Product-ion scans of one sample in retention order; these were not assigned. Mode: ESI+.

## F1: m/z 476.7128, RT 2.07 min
143.117; 100
129.102; 86
157.133; 62
185.128; 34
299.169; 31
171.077; 29
244.127; 29
226.116; 25
177.086; 23
198.125; 21
187.109; 19
295.170; 19
196.109; 19
459.220; 18
390.197; 18
327.169; 17
130.104; 16
264.096; 16
228.136; 15
455.234; 15
159.077; 15
186.127; 15
355.160; 14
474.221; 14
226.153; 14
388.672; 14
471.223; 14
231.097; 14

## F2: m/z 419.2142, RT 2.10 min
187.107; 100
384.199; 40
197.103; 34
214.129; 23
155.082; 17
171.076; 15
127.085; 14
228.132; 12
244.129; 10
241.132; 10
129.101; 9
398.203; 8
268.127; 8
357.178; 8
188.109; 7
385.203; 7
240.130; 7
356.203; 6
143.083; 6
396.198; 6
172.108; 5
226.124; 5
110.070; 5
187.078; 5
169.131; 4
265.114; 4
183.076; 4
312.165; 4

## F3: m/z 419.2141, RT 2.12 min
187.107; 100
384.199; 48
197.102; 40
214.130; 27
171.075; 20
357.176; 16
155.081; 15
241.131; 14
244.130; 13
129.102; 13
228.132; 13
385.201; 11
127.087; 10
188.111; 9
398.204; 9
356.203; 8
226.129; 8
268.129; 7
189.088; 6
247.110; 6
270.152; 6
358.180; 6
399.203; 6
240.134; 5
198.104; 5
317.157; 5
285.157; 5
141.100; 5

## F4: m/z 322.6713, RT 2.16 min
143.117; 100
175.119; 98
171.076; 51
158.091; 38
187.070; 36
173.129; 34
304.160; 28
143.078; 28
159.075; 26
110.069; 24
231.122; 17
300.120; 17
120.079; 15
116.069; 15
129.101; 15
141.067; 15
287.136; 14
272.123; 14
269.126; 12
227.097; 12
155.079; 11
244.167; 10
226.116; 10
136.074; 10
112.085; 10
156.077; 10
130.047; 9
185.100; 9

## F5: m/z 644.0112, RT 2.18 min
244.164; 100
330.112; 55
580.309; 52
457.201; 33
486.217; 18
175.117; 18
129.103; 18
644.010; 17
226.154; 17
315.201; 16
581.309; 14
245.170; 11
267.108; 10
171.074; 10
414.202; 10
488.196; 10
266.112; 10
300.116; 10
155.081; 10
158.090; 9
244.128; 9
263.104; 8
553.290; 8
344.156; 7
642.315; 7
474.234; 7
458.207; 7
203.102; 6

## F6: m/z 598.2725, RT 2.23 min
244.128; 100
414.199; 30
159.076; 30
515.218; 28
187.068; 27
339.201; 26
430.228; 23
511.245; 22
262.102; 21
147.075; 19
240.134; 16
598.273; 16
141.064; 15
453.242; 13
321.190; 12
301.153; 10
245.133; 10
436.217; 10
171.074; 9
454.227; 8
245.072; 8
329.151; 7
268.128; 7
583.272; 7
487.225; 7
589.262; 7
311.207; 7
415.201; 7

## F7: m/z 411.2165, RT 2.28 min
187.107; 100
155.080; 18
368.203; 16
311.181; 16
219.133; 8
244.127; 7
357.175; 6
323.178; 6
171.071; 6
340.210; 6
283.189; 6
294.157; 6
228.131; 6
233.134; 6
351.176; 6
188.110; 6
156.078; 5
127.087; 5
129.099; 5
380.196; 4
143.078; 4
409.201; 4
211.111; 4
268.131; 4
369.209; 4
237.132; 3
139.088; 3
167.080; 3

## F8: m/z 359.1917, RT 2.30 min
189.086; 100
183.146; 20
143.119; 16
129.100; 9
190.090; 8
211.145; 4
148.060; 4
231.098; 4
261.141; 3
110.067; 3
211.115; 3
130.050; 3

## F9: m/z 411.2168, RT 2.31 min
187.107; 100
311.182; 22
368.203; 18
155.081; 12
188.109; 9
340.209; 9
127.088; 9
233.129; 8
228.135; 8
244.128; 8
294.154; 7
171.075; 6
369.205; 6
285.155; 5
323.183; 5
283.184; 5
129.102; 5
136.074; 5
219.134; 4
363.182; 4
115.087; 4
380.200; 3
254.158; 3
197.103; 3
380.236; 3
351.182; 3
139.086; 3
167.081; 3

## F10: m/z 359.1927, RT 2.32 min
189.086; 100
183.149; 39
143.117; 22
190.088; 9
129.102; 8
136.075; 7
211.108; 5
110.072; 5
184.151; 5
261.144; 4
175.115; 4
141.102; 4
148.059; 4
115.086; 3
211.144; 3
158.094; 3

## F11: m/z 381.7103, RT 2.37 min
136.075; 100
215.137; 36
129.101; 24
240.135; 21
239.150; 20
181.098; 15
119.046; 11
147.044; 10
239.116; 8
110.070; 6
368.198; 5
173.129; 5
171.074; 5
379.204; 5
241.135; 5
137.079; 5
351.166; 4
216.140; 4
102.055; 4
175.118; 4
222.121; 4
240.098; 3
202.091; 3
343.231; 3
169.103; 3
226.158; 3
169.136; 3
120.080; 3

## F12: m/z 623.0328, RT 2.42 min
540.005; 100
623.031; 88
477.988; 39
558.017; 32
455.987; 22
393.968; 21
475.993; 20
415.970; 15
413.976; 11
541.006; 11
331.952; 10
289.943; 8
457.981; 7
351.960; 7
559.016; 6
395.963; 6
333.948; 5
353.952; 5
204.975; 4
248.980; 4
352.947; 4
478.987; 4
125.992; 4
287.945; 4
291.935; 4

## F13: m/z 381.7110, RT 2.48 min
136.075; 100
215.138; 44
129.101; 27
240.134; 21
239.148; 20
181.097; 17
147.043; 12
119.049; 9
137.079; 7
367.207; 6
239.113; 6
343.233; 5
211.119; 5
257.121; 4
240.096; 4
216.142; 4
351.166; 4
128.082; 4
129.064; 4
146.092; 4
275.103; 3
257.162; 3
292.126; 3

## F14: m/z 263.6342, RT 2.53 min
110.071; 100
227.113; 90
209.103; 21
143.116; 12
166.061; 10
228.114; 10
181.107; 10
244.167; 9
156.076; 8
251.150; 7
234.121; 7
223.155; 7
245.137; 5
111.073; 5
157.131; 4
141.066; 4
138.065; 4
102.055; 4
129.101; 4
120.080; 4
147.113; 3

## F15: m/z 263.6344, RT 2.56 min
110.071; 100
227.112; 70
209.102; 14
166.059; 10
143.116; 10
244.166; 10
228.116; 10
156.075; 9
181.107; 9
251.148; 8
111.074; 7
234.123; 7
245.140; 6
147.112; 6
141.067; 5
138.065; 5
157.135; 5
120.081; 4
223.155; 3
169.059; 3
102.056; 3

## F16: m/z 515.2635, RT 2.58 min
244.165; 100
110.071; 53
129.101; 30
226.153; 20
147.113; 20
266.161; 20
515.266; 17
245.167; 14
248.149; 13
244.131; 13
369.115; 13
217.133; 13
395.208; 12
377.196; 12
488.290; 9
478.241; 9
120.080; 9
166.086; 8
391.231; 8
483.267; 7
379.693; 6
245.128; 6
227.110; 6
313.153; 6
393.685; 6
155.090; 6
147.075; 6
240.135; 5

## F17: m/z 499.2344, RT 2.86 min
187.107; 100
198.087; 59
173.089; 49
216.096; 43
297.156; 29
188.102; 23
171.076; 18
244.131; 18
145.098; 15
241.080; 14
185.091; 14
473.269; 14
301.151; 14
187.071; 13
202.116; 13
155.081; 12
199.090; 12
388.182; 12
269.161; 11
331.164; 11
172.074; 11
267.074; 10
203.097; 10
212.102; 9
127.086; 8
211.104; 8
315.203; 8
325.153; 8

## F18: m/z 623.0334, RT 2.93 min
540.007; 100
623.031; 97
477.990; 39
558.016; 38
475.993; 26
393.971; 24
455.988; 22
541.010; 15
413.976; 14
415.973; 14
331.953; 11
351.957; 9
457.984; 7
353.954; 6
289.943; 6
373.967; 6
291.939; 5
395.965; 5
269.934; 5
329.957; 4
245.936; 4
621.300; 4
333.950; 4
602.022; 4
494.008; 4
309.950; 4

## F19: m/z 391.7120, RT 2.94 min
313.196; 100
203.102; 87
244.165; 66
120.082; 35
227.108; 33
217.132; 29
129.100; 25
171.076; 23
110.073; 23
155.083; 22
355.182; 22
226.161; 22
188.100; 21
181.098; 19
211.160; 19
268.126; 19
130.085; 19
173.090; 19
147.114; 18
187.144; 18
136.076; 16
173.125; 16
127.088; 16
149.021; 15
314.199; 15
229.153; 15
285.206; 15
197.132; 14

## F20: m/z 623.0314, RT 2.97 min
623.032; 100
540.006; 88
477.988; 42
558.017; 28
475.992; 25
393.971; 20
455.984; 18
541.009; 15
413.976; 14
415.970; 11
331.952; 10
289.941; 6
290.925; 6
478.984; 5
395.964; 5
457.983; 5
351.955; 5
291.938; 4
353.951; 4
416.955; 4
309.952; 4
352.948; 4
125.990; 4
269.933; 3

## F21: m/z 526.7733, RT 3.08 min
203.101; 100
223.155; 35
341.217; 25
110.071; 23
251.151; 17
204.104; 13
361.196; 13
244.166; 11
240.135; 10
342.218; 7
166.052; 6
244.129; 6
187.111; 6
501.227; 5
279.135; 5
379.209; 5
526.766; 5
239.151; 5
129.107; 5
386.193; 5
185.095; 5
483.213; 5
484.208; 5
138.067; 4
507.312; 4
178.136; 4
224.155; 4
396.237; 4

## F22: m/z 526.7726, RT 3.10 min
203.102; 100
223.154; 30
341.217; 24
110.072; 22
251.150; 13
244.168; 10
361.198; 10
204.104; 8
178.133; 6
472.248; 6
240.141; 6
379.211; 5
396.236; 5
342.221; 5
129.099; 5
239.150; 4
166.051; 4
171.077; 4
483.218; 4
507.301; 4
206.128; 4
187.111; 3
380.211; 3
352.168; 3
205.103; 3
252.150; 3
444.241; 3
526.776; 3

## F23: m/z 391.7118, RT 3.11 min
309.180; 100
230.139; 72
357.202; 63
203.102; 53
313.197; 45
355.185; 40
339.189; 30
244.164; 26
375.210; 26
231.168; 25
196.095; 23
129.103; 21
196.132; 20
110.072; 18
198.114; 16
164.105; 15
155.080; 14
310.183; 14
231.141; 13
212.127; 12
314.195; 12
127.083; 11
171.080; 10
226.155; 10
143.116; 9
244.120; 9
356.193; 9
201.122; 9

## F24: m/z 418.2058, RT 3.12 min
286.151; 100
173.093; 47
155.080; 31
287.156; 31
203.104; 30
185.093; 30
251.108; 22
171.074; 19
157.094; 18
145.096; 17
370.216; 16
209.090; 16
313.199; 15
268.142; 14
150.057; 14
129.101; 13
187.073; 13
388.182; 13
147.110; 12
389.186; 12
169.095; 12
331.158; 12
269.124; 11
223.116; 11
247.116; 11
226.118; 10
315.198; 10
143.119; 10

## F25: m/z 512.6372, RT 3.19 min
244.129; 100
155.082; 65
147.076; 43
260.124; 40
203.102; 39
110.071; 36
302.135; 33
313.148; 33
129.103; 32
231.125; 31
244.166; 22
270.193; 18
426.229; 16
227.102; 16
226.154; 15
127.086; 14
186.122; 14
491.320; 14
212.103; 12
242.112; 12
236.140; 10
183.147; 10
169.092; 10
263.102; 9
303.137; 9
311.173; 9
266.162; 9
226.118; 9

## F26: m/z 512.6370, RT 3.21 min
244.128; 100
155.081; 61
203.101; 52
260.125; 41
147.075; 31
311.170; 31
244.165; 31
110.071; 26
129.102; 25
127.085; 24
231.122; 24
270.190; 19
302.135; 19
254.153; 16
226.152; 15
313.147; 14
266.121; 13
242.115; 12
227.102; 11
245.128; 10
417.181; 10
212.102; 10
130.050; 9
426.240; 9
183.146; 9
236.133; 9
211.142; 8
283.170; 8

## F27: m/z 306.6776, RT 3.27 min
231.123; 100
110.071; 64
143.117; 62
255.146; 51
129.101; 48
175.120; 43
197.102; 40
171.076; 31
195.112; 28
272.172; 27
214.131; 26
143.082; 26
185.102; 24
176.119; 21
158.095; 21
183.151; 20
226.157; 20
130.051; 20
254.158; 20
229.153; 18
155.084; 17
260.124; 17
238.164; 17
232.127; 16
286.141; 16
156.078; 16
127.088; 16
112.086; 15

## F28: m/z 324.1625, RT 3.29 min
272.134; 100
273.137; 13
229.154; 11
110.071; 10
231.124; 9
255.107; 9
183.149; 8
200.149; 7
213.086; 7
271.147; 6
129.103; 5
195.075; 5
175.119; 4
112.086; 4
210.091; 4
249.133; 4
120.079; 4
155.086; 3
232.124; 3
183.123; 3

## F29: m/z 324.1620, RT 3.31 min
272.134; 100
273.137; 12
229.154; 8
183.148; 8
200.149; 8
213.086; 7
178.089; 6
255.109; 6
271.151; 5
210.087; 5
231.122; 4
112.087; 4
110.071; 4
183.125; 3
254.123; 3

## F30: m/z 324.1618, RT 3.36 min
272.134; 100
273.137; 13
200.150; 10
229.153; 9
213.086; 9
183.148; 7
210.088; 7
178.089; 7
271.150; 6
255.107; 6
269.160; 5
292.163; 4
183.123; 4
254.124; 4
112.086; 4
227.112; 3

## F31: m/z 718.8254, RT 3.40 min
654.795; 100
655.296; 67
718.827; 50
300.119; 44
244.128; 33
681.316; 28
655.798; 27
171.074; 26
415.147; 24
511.251; 23
414.196; 20
155.081; 14
628.268; 12
682.323; 12
462.217; 11
147.077; 11
715.867; 11
272.121; 9
129.065; 8
245.130; 8
716.368; 8
716.871; 8
428.175; 7
415.198; 7
656.295; 7
400.184; 7
127.085; 7
242.110; 7

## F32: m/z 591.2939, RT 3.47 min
332.144; 100
591.294; 61
223.155; 40
235.092; 29
185.091; 27
424.717; 26
251.150; 25
110.071; 17
333.148; 17
361.197; 13
425.217; 11
411.725; 11
157.097; 9
379.208; 9
425.722; 9
376.189; 9
474.250; 7
314.133; 7
582.289; 7
517.767; 7
240.135; 7
460.256; 6
583.276; 6
501.230; 6
468.233; 5
224.157; 5
148.059; 5
431.214; 4

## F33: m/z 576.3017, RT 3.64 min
314.170; 100
217.118; 47
363.177; 25
266.124; 21
315.169; 17
235.118; 14
576.301; 13
419.720; 11
573.313; 11
244.128; 9
500.236; 8
155.088; 6
279.132; 6
110.071; 6
420.220; 6
405.724; 6
183.148; 6
249.099; 6
574.317; 6
299.206; 6
259.133; 5
357.175; 4
218.120; 4
296.159; 4
364.181; 4
195.112; 4
391.171; 4
171.074; 4

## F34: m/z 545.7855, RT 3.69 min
203.102; 100
260.124; 59
373.170; 40
155.082; 39
127.086; 27
242.113; 26
171.076; 17
204.105; 10
244.127; 10
129.102; 10
374.175; 10
366.693; 9
268.130; 9
331.161; 7
545.784; 7
311.180; 7
261.126; 7
169.135; 7
156.079; 6
367.195; 6
212.101; 6
187.107; 5
543.282; 5
368.202; 5
416.221; 4
357.178; 4
185.091; 4
244.167; 4

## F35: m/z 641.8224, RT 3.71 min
314.170; 100
217.117; 34
641.823; 22
269.105; 17
315.173; 17
380.171; 15
397.164; 15
485.240; 12
363.177; 10
573.314; 9
485.741; 7
380.672; 6
471.242; 6
235.118; 6
428.697; 5
631.279; 5
533.768; 5
218.120; 4
266.124; 4
471.743; 3
398.167; 3
391.172; 3
195.112; 3
574.318; 3
252.080; 3

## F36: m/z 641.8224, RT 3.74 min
314.170; 100
217.117; 36
269.107; 20
315.174; 16
380.171; 15
397.166; 14
641.823; 14
363.176; 10
485.241; 10
573.313; 8
235.119; 7
380.672; 6
485.742; 6
471.240; 5
428.697; 5
631.281; 4
218.121; 4
533.767; 4
398.169; 3
195.112; 3
266.123; 3
391.171; 3

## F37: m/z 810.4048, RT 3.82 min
640.293; 100
470.224; 76
810.404; 40
641.296; 31
471.227; 20
567.292; 18
171.075; 14
438.198; 13
373.171; 11
244.128; 11
410.237; 8
268.128; 8
292.128; 8
527.243; 8
568.294; 6
642.300; 6
420.222; 5
129.102; 4
391.196; 4
325.149; 4
203.100; 4
381.174; 4
472.228; 3
181.096; 3
519.289; 3
260.123; 3
136.075; 3
439.204; 3

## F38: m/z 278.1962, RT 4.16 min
229.154; 100
129.101; 74
228.169; 34
256.164; 30
210.159; 20
183.149; 14
230.157; 14
120.080; 14
254.149; 10
238.154; 7
181.132; 6
188.070; 6
211.144; 6
231.113; 4
110.071; 4
130.104; 4
257.167; 4
169.133; 4
132.102; 4
136.076; 4
251.147; 3
200.173; 3

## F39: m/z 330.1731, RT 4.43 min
217.133; 100
245.114; 95
171.112; 24
143.117; 23
120.080; 21
169.097; 19
268.165; 18
218.137; 14
227.103; 14
141.102; 13
246.117; 12
148.060; 11
169.133; 7
316.163; 6
197.129; 6
194.126; 6
130.049; 5
269.165; 5
273.158; 5
245.166; 4
172.117; 4
136.074; 4
288.170; 4
228.102; 3
102.053; 3
298.155; 3

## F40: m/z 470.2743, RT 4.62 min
229.154; 100
245.128; 47
228.101; 24
155.081; 16
172.111; 15
410.249; 14
230.157; 11
127.086; 8
467.273; 8
342.204; 8
183.148; 7
188.069; 6
182.095; 5
217.133; 5
439.277; 4
411.252; 4
254.149; 4
390.730; 4
199.180; 4
393.223; 3
382.257; 3
226.155; 3

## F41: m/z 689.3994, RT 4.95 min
229.154; 100
686.370; 46
687.373; 19
230.156; 15
213.122; 9
212.102; 8
440.250; 8
685.365; 8
230.113; 7
244.128; 6
562.286; 6
534.219; 5
360.193; 5
280.164; 5
689.397; 5
245.117; 5
393.246; 4
209.091; 4
183.149; 4
326.173; 4
169.133; 4
316.131; 3
217.081; 3
647.302; 3
227.101; 3
288.118; 3
199.106; 3
197.128; 3

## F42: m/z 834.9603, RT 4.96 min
834.962; 100
292.128; 81
229.153; 74
421.171; 68
624.877; 35
136.075; 28
625.380; 25
730.378; 22
181.096; 22
422.174; 15
617.291; 14
689.400; 14
293.131; 12
686.400; 12
275.101; 12
197.128; 11
731.380; 11
230.114; 10
230.156; 9
689.899; 9
169.133; 8
430.208; 8
625.878; 8
787.397; 8
258.109; 8
264.134; 8
530.296; 7
790.414; 7

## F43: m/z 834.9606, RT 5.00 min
229.154; 100
244.129; 68
428.213; 61
230.114; 42
473.278; 40
377.183; 36
440.250; 36
215.140; 30
292.126; 29
421.171; 27
243.134; 25
706.314; 22
245.122; 22
831.461; 21
832.455; 20
344.182; 19
378.184; 18
345.180; 17
833.404; 16
263.140; 15
474.274; 14
589.306; 14
356.220; 14
230.157; 14
642.343; 13
197.127; 13
326.202; 13
455.269; 12

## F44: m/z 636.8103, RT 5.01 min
229.154; 100
314.168; 24
440.250; 19
534.218; 19
212.102; 17
230.157; 11
167.081; 7
309.146; 6
159.075; 6
535.222; 5
516.210; 5
185.091; 5
183.148; 5
197.128; 5
217.118; 5
441.252; 4
315.173; 4
187.071; 4
343.196; 4
184.108; 4
211.142; 4
310.211; 4
353.143; 3
213.120; 3
419.192; 3
619.306; 3
302.169; 3

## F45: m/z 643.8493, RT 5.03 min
244.128; 100
229.153; 21
227.102; 19
583.324; 19
344.180; 19
166.053; 16
325.186; 16
245.127; 16
147.076; 11
634.393; 11
505.230; 10
211.143; 10
438.269; 10
226.119; 9
279.136; 9
455.264; 8
197.128; 7
326.204; 7
342.179; 7
584.325; 7
169.133; 7
310.212; 6
521.305; 6
183.147; 6
199.107; 6
171.150; 5
229.119; 5
345.187; 5

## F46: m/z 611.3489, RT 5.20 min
199.143; 100
344.181; 98
245.113; 69
583.323; 69
227.102; 54
171.149; 44
199.107; 31
342.181; 30
455.264; 29
584.327; 25
298.210; 20
229.116; 19
345.184; 18
197.127; 17
296.195; 15
472.291; 12
555.331; 12
326.170; 12
200.146; 11
229.153; 10
395.266; 10
247.128; 10
427.269; 10
486.269; 10
169.133; 9
456.269; 9
228.104; 8
217.131; 7

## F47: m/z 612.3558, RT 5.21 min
199.144; 100
344.181; 77
583.324; 60
227.102; 53
245.114; 44
171.148; 43
199.107; 29
455.264; 26
342.180; 26
584.326; 20
298.211; 15
345.182; 14
229.117; 13
197.129; 13
247.126; 11
555.332; 11
472.291; 11
296.196; 10
200.147; 10
427.270; 10
326.169; 9
486.272; 9
456.268; 9
229.154; 8
554.332; 8
120.080; 7
169.133; 7
395.263; 7

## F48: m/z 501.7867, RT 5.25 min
229.154; 100
185.164; 47
383.227; 38
245.128; 34
217.133; 32
136.075; 27
213.159; 26
286.175; 23
155.081; 19
399.202; 15
261.122; 14
230.158; 12
233.127; 11
384.230; 9
183.147; 8
186.168; 7
120.079; 7
218.135; 6
408.191; 6
214.163; 5
246.130; 5
400.204; 5
302.150; 5
127.087; 5
337.224; 4
268.166; 4
358.209; 4
287.179; 4

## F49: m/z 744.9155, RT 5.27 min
229.154; 100
437.202; 75
409.207; 43
169.133; 42
338.134; 35
550.286; 24
438.205; 18
624.878; 15
230.157; 14
625.378; 13
197.128; 12
686.398; 12
607.307; 11
410.210; 10
526.817; 8
551.288; 8
310.212; 7
339.138; 6
687.400; 6
530.297; 5
170.136; 5
527.318; 4
625.882; 4
711.394; 4
441.762; 4
367.232; 4
608.312; 4
522.290; 4

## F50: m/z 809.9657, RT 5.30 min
360.191; 100
361.195; 23
263.138; 14
459.259; 4
362.198; 4
638.353; 3

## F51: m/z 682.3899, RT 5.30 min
360.191; 100
244.128; 56
263.138; 43
245.131; 27
229.155; 22
361.193; 21
239.174; 19
453.246; 19
653.362; 16
340.161; 16
197.128; 15
326.205; 13
436.299; 12
441.251; 11
336.227; 11
440.249; 10
169.133; 10
337.231; 9
240.178; 9
296.197; 9
435.293; 8
211.182; 8
173.128; 8
226.117; 7
638.354; 7
230.113; 7
425.248; 6
654.364; 5

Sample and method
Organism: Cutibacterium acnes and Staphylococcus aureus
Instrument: maXis
Setting: anaerobic culture
Material: culture supernatant XAD16 extract
Treatment: coculture
Medium: BHI liquid medium
Strain: KPA171202 and JE2
Method: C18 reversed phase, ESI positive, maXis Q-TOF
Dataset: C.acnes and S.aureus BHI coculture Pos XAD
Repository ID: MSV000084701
